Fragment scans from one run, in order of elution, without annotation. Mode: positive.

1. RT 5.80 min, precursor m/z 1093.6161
344.181/100
926.497/47
227.102/29
927.498/26
583.323/24
345.183/17
1032.609/11
472.241/9
865.474/8
454.231/7
638.353/7
584.326/7
455.260/7
229.117/7
1025.575/7
1033.612/7
928.499/6
199.107/6
409.244/5
342.183/5
247.128/4
682.384/4

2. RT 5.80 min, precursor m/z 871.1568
344.182/100
583.322/46
653.361/34
227.101/29
199.107/24
453.244/24
340.160/24
455.265/19
345.187/17
584.329/17
638.352/16
342.182/15
226.119/14
635.346/9
454.247/9
472.291/9
296.196/9
197.129/9
654.364/9
636.350/8
425.250/8
682.387/7

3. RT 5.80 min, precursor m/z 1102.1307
344.182/100
926.504/47
991.051/36
345.189/26
927.497/23
227.100/21
990.546/20
583.319/17
991.554/15
948.469/10
200.139/10
472.233/10
308.199/9
228.133/9
584.330/9
247.131/9
928.496/8
455.263/7
342.183/7
682.391/6
636.374/6
827.424/5

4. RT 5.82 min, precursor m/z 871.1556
344.181/100
583.323/53
227.103/40
653.360/30
453.244/27
340.161/26
455.264/23
584.325/23
199.107/22
345.185/21
638.350/17
342.182/15
635.352/15
226.118/14
229.118/12
654.371/11
296.195/11
454.243/9
472.289/9
247.127/9
197.128/9
472.239/8

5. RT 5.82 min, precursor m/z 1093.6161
344.181/100
926.500/42
227.103/25
927.500/23
583.324/22
345.183/20
584.323/12
199.109/10
1032.602/9
472.289/9
472.242/6
229.121/6
928.503/6
638.350/5
455.265/5
1033.604/5
409.245/5
1025.571/4
342.181/4
486.267/4
865.482/4
326.169/4

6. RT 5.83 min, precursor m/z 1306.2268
344.182/100
926.494/74
927.501/46
653.362/36
583.323/32
227.102/24
472.236/18
928.503/17
654.362/16
455.265/11
584.329/11
345.183/10
1032.611/10
453.247/9
454.228/7
635.347/7
636.351/7
340.158/7
1033.620/6
1025.584/6
1189.662/6
342.179/6

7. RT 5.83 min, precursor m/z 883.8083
344.180/100
340.162/96
453.245/80
817.437/58
226.119/49
817.102/48
816.766/45
227.104/37
173.129/36
817.774/33
653.359/28
583.333/21
425.257/21
638.341/17
345.190/17
230.114/17
341.157/15
198.124/15
455.270/15
245.116/13
654.366/12
584.326/11

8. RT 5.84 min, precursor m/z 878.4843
344.182/100
583.323/35
653.363/32
453.246/32
227.105/29
340.164/29
226.117/25
638.354/25
345.181/24
654.366/18
584.327/14
455.271/14
197.128/14
636.343/13
639.355/12
454.241/12
342.182/12
296.193/11
229.119/11
537.309/10
425.256/9
635.349/9

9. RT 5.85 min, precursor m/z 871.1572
344.182/100
583.324/49
227.103/40
653.361/35
453.246/25
345.185/24
455.264/23
340.163/23
199.108/21
638.352/20
342.180/19
584.330/18
229.118/17
226.120/16
427.269/13
247.132/12
197.129/12
654.360/12
635.349/11
620.345/11
472.294/10
245.125/10

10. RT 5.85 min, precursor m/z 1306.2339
344.181/100
926.497/88
927.504/52
653.360/45
583.324/37
345.184/22
227.103/19
928.498/19
584.334/15
654.365/14
454.236/14
453.249/13
635.346/12
226.121/10
933.539/9
1025.563/9
472.244/9
1032.617/9
1290.704/8
455.258/8
829.440/8
229.117/8

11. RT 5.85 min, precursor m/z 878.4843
344.180/100
583.321/65
227.102/47
653.366/35
453.243/31
226.122/25
654.358/23
199.109/22
296.202/20
342.181/19
584.323/18
455.263/17
635.355/16
340.157/16
545.800/14
636.355/13
308.198/13
395.268/12
472.285/12
763.936/12
229.114/12
245.121/12

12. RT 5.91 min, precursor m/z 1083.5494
1083.548/100
365.221/11
229.153/10
337.217/10
344.180/9
577.288/8
247.126/7
486.288/7
1055.582/7
578.299/6
719.345/6
1055.548/6
1065.540/6
977.433/6
1065.230/6
360.187/6
1032.601/6
227.101/5
609.343/5
466.224/5
462.270/5
1011.799/5

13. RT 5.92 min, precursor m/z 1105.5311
1105.532/100
344.183/38
1084.567/15
926.503/10
149.131/9
245.114/9
1086.534/9
719.368/8
197.127/8
782.959/8
365.222/7
639.352/7
877.958/7
583.302/6
869.510/6
151.115/6
620.320/6
729.619/6
604.302/6
595.316/6
527.250/5
230.159/5

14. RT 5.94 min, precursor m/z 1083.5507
344.181/100
1083.543/94
926.493/54
927.495/46
1032.605/39
638.353/34
583.317/24
409.251/22
584.343/21
365.217/20
848.442/18
537.299/17
227.101/16
337.221/16
229.116/15
585.324/15
345.189/13
455.277/13
658.339/13
308.193/12
639.354/12
1033.591/12

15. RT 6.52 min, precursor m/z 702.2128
355.069/100
299.060/48
223.064/45
359.028/45
356.069/36
285.009/34
341.017/22
225.044/21
371.101/20
429.090/18
266.998/16
300.060/16
357.068/16
281.049/14
167.056/13
430.092/11
297.081/11
372.100/10
342.018/9
149.042/9
360.024/8
287.006/8

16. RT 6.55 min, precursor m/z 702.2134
355.071/100
299.064/60
223.063/59
356.070/39
359.027/39
285.010/30
341.021/29
429.087/28
225.043/27
371.101/22
357.070/22
266.998/17
281.052/16
300.064/16
167.056/13
360.030/12
430.088/11
286.009/10
297.085/10
207.032/9
224.065/9
373.081/9

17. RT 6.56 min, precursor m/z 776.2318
355.070/100
299.062/44
359.028/38
223.063/29
356.069/26
285.010/24
371.101/24
429.090/17
281.050/15
341.017/15
225.040/14
357.067/14
297.080/11
360.030/11
300.059/9
445.123/8
430.086/8
267.000/8
224.065/7
167.053/7
372.097/6
373.092/6

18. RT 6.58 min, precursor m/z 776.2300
355.071/100
299.063/40
371.101/35
223.065/34
359.029/31
356.071/27
429.090/19
285.010/19
225.045/16
281.052/14
167.055/13
341.019/12
372.102/12
297.083/12
445.119/10
430.085/9
357.068/9
266.999/9
300.061/8
360.028/7
301.061/7
149.046/7

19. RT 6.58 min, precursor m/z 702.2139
355.068/100
299.063/57
223.063/45
285.011/43
429.087/39
341.016/30
356.072/28
281.050/23
225.046/22
359.031/21
282.055/16
373.076/15
371.098/14
266.995/13
360.033/13
167.057/12
357.070/11
298.081/11
445.120/11
297.087/10
430.091/10
343.009/10

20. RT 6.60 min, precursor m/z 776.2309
355.069/100
299.060/37
356.073/30
359.026/27
285.009/24
223.064/22
429.090/21
281.048/18
225.046/18
371.096/15
357.071/13
286.009/12
341.019/11
360.030/10
342.017/9
300.062/9
297.086/9
373.078/9
372.099/8
361.026/8
503.105/8
431.083/8

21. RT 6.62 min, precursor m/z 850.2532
355.069/100
356.071/64
359.028/49
371.099/43
299.058/42
223.061/40
341.018/27
285.012/22
297.086/22
281.055/20
357.062/16
225.042/16
300.059/16
429.091/16
430.085/16
372.102/12
266.994/12
360.028/9
445.125/8
224.066/7
431.085/7
299.104/6

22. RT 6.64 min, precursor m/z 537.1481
282.278/100
281.294/27
299.302/26
283.281/22
355.067/9
223.061/7
281.047/7
299.062/7
225.043/5
285.008/4
357.070/3
356.079/2
131.092/2
210.144/2
300.092/2

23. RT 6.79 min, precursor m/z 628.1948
355.070/100
223.064/50
299.061/41
356.069/35
285.010/29
225.044/27
371.101/18
281.051/18
266.999/17
357.069/16
359.028/15
300.061/13
429.089/9
167.054/9
341.020/8
286.010/8
360.026/7
224.063/6
297.082/6
372.098/6
430.088/5
287.004/4

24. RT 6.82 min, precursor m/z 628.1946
355.069/100
223.064/66
299.061/49
285.011/44
225.043/34
356.073/32
359.028/24
267.002/22
281.052/22
357.066/20
371.101/17
341.020/16
300.064/13
224.065/12
286.010/11
429.089/11
360.027/9
301.056/8
303.022/7
207.035/6
227.044/6
373.090/6

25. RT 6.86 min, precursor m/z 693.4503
693.456/100
437.218/23
227.125/12
691.509/9
506.356/9
483.362/7
480.843/7
691.443/7
215.188/6
186.997/6
211.091/6
690.771/6
245.060/6
656.529/6
417.255/5
335.179/5

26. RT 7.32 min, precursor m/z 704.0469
644.012/100
645.017/15
204.937/8
618.969/7
280.982/7
423.879/7
442.935/7
568.775/7
162.052/7
504.842/7
620.794/6
497.756/6
514.352/6
221.939/6
234.918/6
406.804/6
542.766/6
552.717/6
572.828/6
270.934/5

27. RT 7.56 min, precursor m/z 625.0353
622.027/100
623.031/33
540.007/12
477.987/5
558.016/4
393.971/4
475.992/3
455.989/3
541.009/3

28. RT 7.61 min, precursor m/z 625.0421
622.028/100
623.030/34
540.004/14
558.017/5
477.987/5
393.970/4
541.008/4
455.985/3
475.994/3
331.956/2
415.975/2
413.975/2

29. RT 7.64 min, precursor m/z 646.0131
644.007/100
646.012/10
204.979/7
176.060/7
228.989/6
466.889/6
535.998/6
480.018/6
274.996/6
444.834/5
276.130/5

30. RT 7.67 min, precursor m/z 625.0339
622.028/100
623.031/33
540.007/14
558.014/5
477.988/4
475.994/3
541.006/3
455.986/2
393.970/2
413.975/2

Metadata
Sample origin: Staphylococcus aureus
Instrument: impact
Run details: strain: TCH1516; medium: RPMI + 10% LB; time: 0.5 h; method: positive polarity, MS2
Title: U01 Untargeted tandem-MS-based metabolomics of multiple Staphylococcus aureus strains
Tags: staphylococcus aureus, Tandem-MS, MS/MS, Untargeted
